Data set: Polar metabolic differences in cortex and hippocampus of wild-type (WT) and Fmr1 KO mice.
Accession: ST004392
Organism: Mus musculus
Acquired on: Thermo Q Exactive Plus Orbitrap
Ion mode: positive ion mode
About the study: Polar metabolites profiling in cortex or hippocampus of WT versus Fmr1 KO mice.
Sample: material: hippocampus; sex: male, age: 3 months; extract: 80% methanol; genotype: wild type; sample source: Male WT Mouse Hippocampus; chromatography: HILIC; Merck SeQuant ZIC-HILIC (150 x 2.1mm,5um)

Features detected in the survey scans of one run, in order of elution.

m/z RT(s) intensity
163.148 119 4.9e5
183.102 119 4.7e5
181.159 119 3.4e5
304.248 119 3.4e5
193.143 119 2.8e5
227.164 119 2.3e5
305.152 119 1.8e5
156.138 120 5.2e5
223.154 120 5.1e5
526.258 120 2.9e5
327.201 120 2.8e5
394.222 120 2.1e5
279.170 120 1.7e5
173.132 120 1.7e5
138.128 120 1.5e5
910.988 120 1.3e5
344.227 122 7.1e5
243.206 122 5.2e5
380.255 122 4.1e5
245.186 122 4.0e5
187.144 122 3.8e5
253.164 122 3.0e5
124.112 122 2.8e5
316.248 122 2.5e5
353.232 122 2.2e5
546.524 122 2.1e5
188.164 122 1.9e5
382.271 122 1.9e5
306.263 122 1.9e5
189.091 122 1.5e5
300.201 123 7.6e5
304.167 123 7.1e5
231.078 123 6.0e5
230.175 123 4.8e5
381.188 123 3.7e5
152.107 123 2.7e5
175.015 123 2.7e5
184.170 123 2.1e5
259.201 123 1.6e5
272.197 123 1.6e5
177.091 123 1.2e5
211.096 123 1.2e5
216.159 125 7.8e5
245.138 125 7.1e5
116.071 125 6.6e5
227.128 125 6.5e5
231.170 125 6.3e5
204.087 125 5.7e5
138.055 125 5.1e5
215.175 125 5.0e5
170.154 125 4.6e5
120.081 125 4.3e5
186.076 125 4.2e5
152.143 125 4.2e5
456.331 125 4.1e5
256.081 125 3.5e5
316.102 125 3.4e5
209.138 125 3.4e5
288.217 125 3.4e5
332.163 125 3.2e5
153.127 125 3.1e5
256.175 125 2.9e5
197.044 125 2.8e5
933.507 125 2.6e5
594.581 125 2.5e5
470.347 125 2.4e5
73.137 125 2.4e5
232.081 125 2.4e5
238.107 125 2.2e5
334.113 125 2.1e5
990.340 125 2.0e5
216.069 125 2.0e5
872.644 125 1.9e5
745.250 125 1.8e5
215.055 125 1.7e5
192.159 125 1.7e5
201.112 125 1.7e5
514.222 125 1.6e5
332.243 125 1.6e5
474.227 125 1.6e5
180.138 125 1.6e5
182.154 125 1.5e5
199.096 125 1.3e5
910.486 125 1.3e5
178.050 125 1.3e5
657.291 125 1.1e5
158.118 125 1.1e5
333.206 125 1.0e5
218.139 125 9.4e4
583.198 126 3.6e5
458.195 126 3.5e5
184.133 126 3.5e5
890.656 126 3.4e5
434.195 126 3.4e5
151.039 126 3.0e5
576.571 126 3.0e5
196.060 126 2.2e5
126.055 126 2.1e5
179.034 126 2.0e5
214.071 126 1.9e5
